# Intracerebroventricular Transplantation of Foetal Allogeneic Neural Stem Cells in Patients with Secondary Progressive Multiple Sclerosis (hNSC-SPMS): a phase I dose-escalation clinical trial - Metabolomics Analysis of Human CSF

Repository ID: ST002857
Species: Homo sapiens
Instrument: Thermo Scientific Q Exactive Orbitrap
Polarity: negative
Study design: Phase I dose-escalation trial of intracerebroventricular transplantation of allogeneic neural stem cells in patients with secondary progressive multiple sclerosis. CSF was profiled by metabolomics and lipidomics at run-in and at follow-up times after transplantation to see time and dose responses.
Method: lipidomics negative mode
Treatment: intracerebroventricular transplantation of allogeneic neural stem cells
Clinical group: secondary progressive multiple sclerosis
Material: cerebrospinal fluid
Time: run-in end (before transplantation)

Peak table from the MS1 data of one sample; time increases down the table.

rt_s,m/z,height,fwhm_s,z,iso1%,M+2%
262,194.9812,1.0e4,26,-,-,-
262,229.9297,1.0e4,14,-,-,-
262,605.4467,9.6e3,9,-,-,-
262,417.1925,5.2e4,61,-,-,-
262,210.9310,3.0e4,28,-,-,-
262,343.1919,2.1e4,64,-,-,-
262,1028.8993,1.9e4,17,-,-,-
262,425.2766,1.5e4,31,-,-,-
262,680.5509,1.2e4,17,-,-,-
262,285.2710,1.2e4,9,-,-,-
262,503.2025,1.1e4,22,-,-,-
262,702.3370,1.1e4,4,-,-,-
262,196.8422,9.8e3,14,-,-,-
262,285.1137,8.1e3,3,-,-,-
263,277.1846,9.3e4,66,-,-,-
263,206.9742,4.0e4,28,-,-,-
263,403.0007,2.4e4,28,-,-,-
263,365.2189,1.4e4,51,-,-,-
263,279.1638,1.1e4,24,-,-,-
263,233.1546,1.0e4,27,-,-,-
263,127.0865,8.9e3,8,-,-,-
263,162.0188,7.8e3,4,-,-,-
263,155.9102,3.2e4,60,-,-,-
263,236.9771,2.8e4,28,-,-,-
263,548.4251,1.2e4,46,-,-,-
263,475.3832,1.1e4,13,-,-,-
263,300.0445,8.9e3,5,-,-,-
264,242.1761,5.6e4,81,-,-,-
264,391.3169,1.6e4,51,-,-,-
264,290.9694,1.4e4,29,-,-,-
264,618.4853,1.1e4,17,-,-,-
264,704.5988,1.1e4,25,-,-,-
264,448.0650,1.1e4,11,-,-,-
264,153.0217,8.8e3,4,-,-,-
264,441.0181,8.1e3,9,-,-,-
264,199.1084,7.7e3,5,-,-,-
264,421.1874,5.6e4,77,-,-,-
264,166.9929,3.5e4,88,-,-,-
264,197.9298,1.2e4,28,-,-,-
264,340.2036,1.2e4,36,-,-,-
264,301.0242,1.2e4,28,-,-,-
264,292.2037,1.1e4,49,-,-,-
264,646.1318,1.0e4,26,-,-,-
264,160.9730,9.5e3,3,-,-,-
265,165.8366,4.0e4,70,-,-,-
265,211.9291,3.3e4,29,-,-,-
265,191.9834,2.9e4,97,-,-,-
265,213.9259,1.3e4,24,-,-,-
265,167.8336,1.3e4,69,-,-,-
265,1098.9587,1.3e4,30,-,-,-
265,209.0929,1.1e4,4,-,-,-
265,183.1021,1.0e4,6,-,-,-
265,321.0507,1.0e4,13,-,-,-
265,574.1103,1.0e4,24,-,-,-
265,279.2334,8.0e3,4,-,-,-
265,265.1483,6.0e4,68,-,-,-
265,179.9549,3.4e4,43,-,-,-
265,293.1802,2.3e4,68,-,-,-
265,447.1346,1.9e4,65,-,-,-
265,535.4071,1.7e4,16,-,-,-
265,414.1586,1.5e4,27,-,-,-
265,501.0877,1.3e4,31,-,-,-
265,375.0427,1.2e4,21,-,-,-
265,291.2004,6.1e4,66,-,-,-
265,164.8388,2.2e4,48,-,-,-
265,278.1882,1.9e4,63,-,-,-
265,302.1481,1.7e4,32,-,-,-
265,181.0534,1.6e4,70,-,-,-
265,309.1747,1.4e4,66,-,-,-
265,187.8842,9.7e3,19,-,-,-
266,453.2055,2.9e4,42,-,-,-
266,397.2448,1.9e4,29,-,-,-
266,137.0266,1.6e4,90,-,-,-
266,391.1921,9.4e3,29,-,-,-
266,159.9780,9.4e3,10,-,-,-
266,238.9482,8.8e3,16,-,-,-
266,526.2533,6.6e4,66,-,-,-
266,244.1555,9.5e3,7,-,-,-
266,144.8653,9.0e3,8,-,-,-
267,171.8879,2.5e4,57,-,-,-
267,485.0040,2.0e4,22,-,-,-
267,761.3913,1.9e4,59,1,46,-
267,454.1724,1.3e4,57,-,-,-
267,731.0132,1.1e4,24,-,-,-
267,1097.9559,1.1e4,33,-,-,-
267,228.1110,1.1e4,22,-,-,-
267,352.9447,9.0e3,3,-,-,-
267,775.3707,8.9e3,7,-,-,-
267,135.0440,7.3e3,5,-,-,-
267,126.9039,3.2e4,78,-,-,-
267,582.9806,1.2e4,13,-,-,-
267,554.3468,1.0e4,25,-,-,-
267,359.1505,8.8e3,6,-,-,-
268,211.9529,2.0e4,52,-,-,-
268,502.2087,1.3e4,24,-,-,-
268,478.2171,1.1e4,26,-,-,-
268,270.2524,9.0e3,11,-,-,-
268,250.1562,8.0e3,2,-,-,-
268,171.0767,6.9e3,4,-,-,-
268,701.3342,2.2e4,39,-,-,-
268,326.1881,1.9e4,63,-,-,-
268,265.9474,1.4e4,40,-,-,-
268,497.1677,1.0e4,12,-,-,-
268,227.9731,1.0e4,10,-,-,-
268,166.8344,9.9e3,5,-,-,-
268,208.1088,8.2e3,4,-,-,-
269,288.9956,2.9e4,29,-,-,-
269,305.2160,2.2e4,59,-,-,-
269,165.0581,1.9e4,39,-,-,-
269,218.8762,1.7e4,28,-,-,-
269,455.1657,1.7e4,54,-,-,-
269,572.1125,1.7e4,27,-,-,-
269,209.0851,1.2e4,55,-,-,-
269,787.6734,1.2e4,26,-,-,-
269,205.0004,1.1e4,10,-,-,-
269,227.1077,4.9e4,71,-,-,-
269,463.2347,1.9e4,60,-,-,-
269,433.1210,1.1e4,9,-,-,-
270,243.8994,9.0e4,27,-,-,-
270,469.0297,2.9e4,33,-,-,-
270,239.1588,1.3e4,30,-,-,-
270,245.9839,1.0e4,6,-,-,-
270,285.2710,9.9e3,10,-,-,-
270,173.0813,7.5e3,8,-,-,-
270,311.1691,8.6e4,70,-,-,-
270,195.9327,3.6e4,34,-,-,-
270,551.0332,2.2e4,30,-,-,-
270,190.8586,1.9e4,43,-,-,-
270,633.0360,1.5e4,27,-,-,-
270,413.2225,9.9e3,28,-,-,-
270,347.9741,8.5e3,7,-,-,-
270,520.3930,8.2e3,11,-,-,-
270,453.1693,5.0e4,52,-,-,-
270,152.9356,1.9e4,29,-,-,-
270,205.9973,1.3e4,35,-,-,-
270,202.1080,1.0e4,22,-,-,-
270,142.0192,8.8e3,13,-,-,-
270,162.0188,8.0e3,5,-,-,-
271,181.9521,2.0e4,29,-,-,-
271,719.3448,1.9e4,32,-,-,-
271,647.1298,1.4e4,26,-,-,-
271,387.0978,1.1e4,20,-,-,-
271,243.1795,8.8e3,17,-,-,-
271,422.1915,1.7e4,32,-,-,-
271,357.1417,1.3e4,39,-,-,-
271,702.3374,1.2e4,14,-,-,-
271,339.3270,9.1e3,10,-,-,-
271,680.5507,7.9e3,3,-,-,-
272,519.2967,1.8e4,53,-,-,-
272,527.2565,1.7e4,39,-,-,-
272,664.9839,1.3e4,18,-,-,-
272,359.1503,9.6e3,9,-,-,-
272,321.0506,7.9e3,3,-,-,-
272,429.1242,7.7e3,5,-,-,-
272,216.8803,2.8e4,29,-,-,-
272,189.8609,2.6e4,29,-,-,-
272,567.0066,1.9e4,31,-,-,-
272,455.2024,1.3e4,21,-,-,-
272,213.9056,8.0e3,3,-,-,-
273,375.1817,7.5e4,67,1,27,-
273,339.2004,5.0e4,66,-,-,-
273,567.2972,1.9e4,52,-,-,-
273,286.0008,1.5e4,30,-,-,-
273,473.2187,1.2e4,25,-,-,-
273,161.9127,1.1e4,10,-,-,-
273,325.1847,8.2e4,68,-,-,-
273,297.1533,4.0e4,70,1,19,-
273,479.2560,1.5e4,55,-,-,-
273,215.0925,8.1e3,5,-,-,-
273,288.0311,8.2e4,64,-,-,-
273,387.0267,5.5e4,33,-,-,-
273,501.2055,3.5e4,32,-,-,-
273,263.9501,3.3e4,32,-,-,-
273,649.0102,1.6e4,30,-,-,-
273,320.9981,1.5e4,27,-,-,-
273,273.9789,1.5e4,28,-,-,-
273,205.0900,1.4e4,70,-,-,-
273,270.2159,1.0e4,20,-,-,-
273,200.1733,1.0e4,23,-,-,-
273,199.0458,8.7e3,4,-,-,-
273,243.0534,8.1e3,6,-,-,-
273,475.3835,7.2e3,2,-,-,-
274,139.0060,4.3e4,67,-,-,-
274,524.1124,1.9e4,31,1,42,-
274,177.9810,1.4e4,33,-,-,-
274,223.3758,1.4e4,5,-,-,-
274,448.0651,1.1e4,15,-,-,-
274,454.2089,1.0e4,18,-,-,-
274,534.3547,1.0e4,11,-,-,-
274,441.2535,9.4e3,9,-,-,-
274,205.0003,9.1e3,3,-,-,-
274,279.2333,8.9e3,8,-,-,-
274,199.1084,8.2e3,7,-,-,-
274,212.9274,1.6e4,30,-,-,-
274,207.1386,9.6e3,17,-,-,-
274,171.0657,7.0e3,5,-,-,-
275,227.9731,1.1e4,9,-,-,-
275,156.9899,8.7e3,3,-,-,-
275,167.0193,7.8e3,5,-,-,-
275,859.7076,7.4e3,3,-,-,-
275,478.2533,7.0e4,61,-,-,-
275,477.2139,3.8e4,57,-,-,-
275,418.1962,1.7e4,32,-,-,-
275,643.5764,9.9e3,9,-,-,-
275,395.0690,9.6e3,8,-,-,-
275,250.1562,8.3e3,8,-,-,-
275,659.3233,7.3e3,5,-,-,-
276,511.2342,1.7e4,38,-,-,-
276,299.2593,1.6e4,75,-,-,-
276,371.1571,1.2e4,50,-,-,-
276,762.3949,9.1e3,11,-,-,-
276,388.1771,7.6e3,8,-,-,-
276,683.3232,9.3e3,7,-,-,-
276,210.1244,7.9e3,5,-,-,-
277,301.1449,7.3e4,70,-,-,-
277,173.8850,1.8e4,56,-,-,-
277,183.1021,1.1e4,12,-,-,-
277,270.2523,1.0e4,6,-,-,-
277,438.1772,1.5e4,30,-,-,-
277,320.9902,1.1e4,4,-,-,-
277,144.8653,7.5e3,2,-,-,-
277,205.1593,7.0e3,6,-,-,-
278,337.9453,1.0e4,3,-,-,-
278,429.1240,9.9e3,4,-,-,-
278,201.1127,8.5e3,3,-,-,-
278,171.0767,7.7e3,8,-,-,-
278,489.2496,2.7e4,56,-,-,-
278,191.0820,8.8e3,2,-,-,-
278,720.3477,8.7e3,4,-,-,-
278,126.0548,8.5e3,9,-,-,-
278,243.1795,8.9e3,3,-,-,-
279,282.2522,1.1e4,8,-,-,-
279,275.0455,9.0e3,5,-,-,-
279,292.0618,8.9e3,4,-,-,-
279,173.0813,8.6e3,16,-,-,-
279,285.2711,9.9e3,4,-,-,-
279,490.2535,9.4e3,11,-,-,-
279,196.8422,8.4e3,4,-,-,-
279,187.1082,8.4e3,5,-,-,-
280,289.0325,1.2e4,42,-,-,-
280,615.2969,7.7e3,5,-,-,-
280,245.8949,3.9e4,27,-,-,-
280,535.4059,1.3e4,2,-,-,-
280,743.3809,8.4e3,7,-,-,-
281,162.0188,7.5e3,3,-,-,-
281,187.1334,6.9e3,3,-,-,-
281,222.9520,2.6e4,50,-,-,-
281,168.9133,1.6e4,34,-,-,-
281,321.0506,1.0e4,7,-,-,-
281,209.0929,8.7e3,12,-,-,-
282,219.9774,1.0e5,31,-,-,-
282,178.9776,5.1e4,31,-,-,-
282,334.9705,4.3e4,5,1,19,47
282,163.8395,3.6e4,62,-,-,-
282,320.9548,1.8e4,15,-,-,-
282,205.9614,1.7e4,31,-,-,-
282,350.9484,1.5e4,28,-,-,-
282,162.9645,1.4e4,84,-,-,-
282,220.0139,1.4e4,43,-,-,-
282,347.9741,1.2e4,4,-,-,-
282,377.9676,1.2e4,6,-,-,-
282,316.9654,1.1e4,3,-,-,-
282,300.0444,7.6e3,5,-,-,-
282,192.9581,1.1e5,39,-,-,-
282,176.9803,1.1e5,33,-,-,-
282,344.9995,7.2e4,3,1,17,-
282,194.9552,3.6e4,30,-,-,-
282,361.9901,3.1e4,4,-,-,-
282,360.9772,2.6e4,3,-,-,-
282,346.0120,1.9e4,17,-,-,-
282,247.0139,1.7e4,13,-,-,-
282,320.9904,1.6e4,4,-,-,-
282,364.9888,1.3e4,2,-,-,-
282,330.9838,1.2e4,3,-,-,-
282,275.0455,9.2e3,2,-,-,-
283,374.9927,1.1e5,3,1,11,54
283,203.9996,8.6e4,30,1,11,-
283,220.9958,6.1e4,8,-,-,-
283,329.0221,4.7e4,4,1,29,26
283,157.0348,4.5e4,5,-,-,-
283,441.0184,4.4e4,3,1,22,-
283,379.0042,4.3e4,3,1,41,-
283,377.9856,4.0e4,4,-,-,-
283,392.9659,3.4e4,5,-,-,-
283,222.9769,3.2e4,3,-,-,-
283,425.0409,3.0e4,3,-,-,-
283,393.9629,2.6e4,5,-,-,-
283,394.9818,2.4e4,3,-,-,-
283,501.0270,2.4e4,3,-,-,-
283,456.9956,1.7e4,3,-,-,-
283,352.9334,1.6e4,3,-,-,-
283,394.9610,1.4e4,4,-,-,-
283,240.9687,1.3e4,26,-,-,-
283,279.0759,1.2e4,2,-,-,-
283,434.2185,1.2e4,14,-,-,-
283,517.0043,1.2e4,2,-,-,-
283,156.9900,9.3e3,3,-,-,-
283,238.9898,5.5e4,3,-,-,-
283,237.9922,4.3e4,3,-,-,-
283,269.0135,4.0e4,3,-,-,-
283,194.9814,3.0e4,3,-,-,-
283,378.9839,2.9e4,5,-,-,-
283,174.9540,2.1e4,36,-,-,-
283,254.9487,2.0e4,3,-,-,-
283,476.9850,1.8e4,2,-,-,-
283,243.9532,1.7e4,13,-,-,-
283,523.0211,1.5e4,2,-,-,-
283,362.9723,1.5e4,4,-,-,-
283,258.9842,1.5e4,3,-,-,-
283,212.9476,1.2e4,5,-,-,-
283,171.0142,1.1e4,23,-,-,-
283,274.9622,8.8e3,2,-,-,-
284,365.0321,7.0e4,3,1,18,-
284,381.0107,4.8e4,3,-,-,-
284,400.9987,4.8e4,3,-,-,-
284,303.0228,4.1e4,3,-,-,-
284,318.9937,3.8e4,4,1,24,-
284,447.0355,3.5e4,3,-,-,-
284,260.9540,3.0e4,2,-,-,-
284,317.9768,2.8e4,3,-,-,-
284,178.9500,2.8e4,3,-,-,-
284,271.9410,2.8e4,5,-,-,-
284,284.9909,2.5e4,3,-,-,-
284,161.0097,2.1e4,2,-,-,-
284,463.0129,2.1e4,2,-,-,-
284,190.9855,1.8e4,15,-,-,-
284,341.1096,1.5e4,3,-,-,-
284,127.0001,1.5e4,3,-,-,-
284,229.9296,1.5e4,4,-,-,-
284,483.0042,1.4e4,2,-,-,-
284,237.9502,1.4e4,33,-,-,-
284,474.9688,1.3e4,3,-,-,-
284,427.0385,7.4e3,2,-,-,-
284,305.0234,7.7e4,31,-,-,-
284,141.0523,4.7e4,9,-,-,-
284,316.9792,4.2e4,3,-,-,-
284,325.0170,3.8e4,2,-,-,-
284,238.9691,3.8e4,6,-,-,-
284,238.8919,3.7e4,3,-,-,-
284,200.9447,3.6e4,3,-,-,-
284,398.9825,3.5e4,3,-,-,-
284,407.0204,2.9e4,2,-,-,-
284,172.9572,1.9e4,3,-,-,-
284,260.8739,1.8e4,2,-,-,-
284,215.0047,1.8e4,3,-,-,-
284,318.9744,1.7e4,3,-,-,-
284,291.0080,1.6e4,2,-,-,-
284,480.9857,1.4e4,3,-,-,-
284,263.0129,1.2e4,9,-,-,-
284,305.0599,1.2e4,4,-,-,-
284,168.0020,1.1e4,3,-,-,-
284,175.9618,9.7e3,2,-,-,-
284,362.9822,8.6e3,3,-,-,-
285,174.9333,1.2e4,6,-,-,-
285,284.1702,1.9e4,6,-,-,-
285,259.1219,1.1e4,6,-,-,-
285,198.0767,9.4e3,15,-,-,-
285,264.1358,9.3e3,3,-,-,-
285,249.1244,8.8e3,3,-,-,-
285,240.1241,8.1e3,3,-,-,-
285,224.1483,8.0e3,5,-,-,-
285,263.1404,7.3e3,5,-,-,-
285,229.1636,6.3e3,4,-,-,-
286,135.0472,1.6e4,42,-,-,-
286,272.1506,1.2e4,5,-,-,-
286,231.0905,9.5e3,5,-,-,-
286,327.1930,9.2e3,12,-,-,-
286,238.1449,8.5e3,4,-,-,-
286,131.0702,8.4e3,2,-,-,-
286,280.1669,8.0e3,8,-,-,-
286,196.1087,8.0e3,4,-,-,-
286,208.0975,7.9e3,16,-,-,-
286,448.0827,7.2e3,5,-,-,-
286,187.1082,7.1e3,5,-,-,-
286,204.1237,6.9e3,4,-,-,-
286,159.9748,4.3e4,13,-,-,-
286,156.9801,2.1e4,10,-,-,-
286,543.1198,1.0e4,9,-,-,-
286,223.1201,9.3e3,3,-,-,-
286,194.0817,8.8e3,12,-,-,-
286,283.1920,7.4e3,4,-,-,-
286,297.1823,7.0e3,4,-,-,-
286,179.1183,5.5e3,2,-,-,-
287,184.1336,8.4e3,4,-,-,-
287,213.1131,8.0e3,4,-,-,-
287,210.0663,7.8e3,5,-,-,-
287,143.0815,6.1e3,3,-,-,-
287,240.1607,8.7e3,7,-,-,-
287,299.2594,7.2e3,3,-,-,-
287,525.1333,7.9e3,11,-,-,-
287,158.1259,7.7e3,11,-,-,-
287,331.9593,7.5e3,7,-,-,-
287,364.9515,7.0e3,5,-,-,-
287,574.9938,6.5e3,3,-,-,-
287,300.0808,6.4e3,3,-,-,-
287,491.0905,5.5e3,3,-,-,-
288,223.3759,2.1e4,3,-,-,-
288,345.0160,2.0e4,12,-,-,-
288,387.0978,1.6e4,9,-,-,-
288,222.6834,1.3e4,3,-,-,-
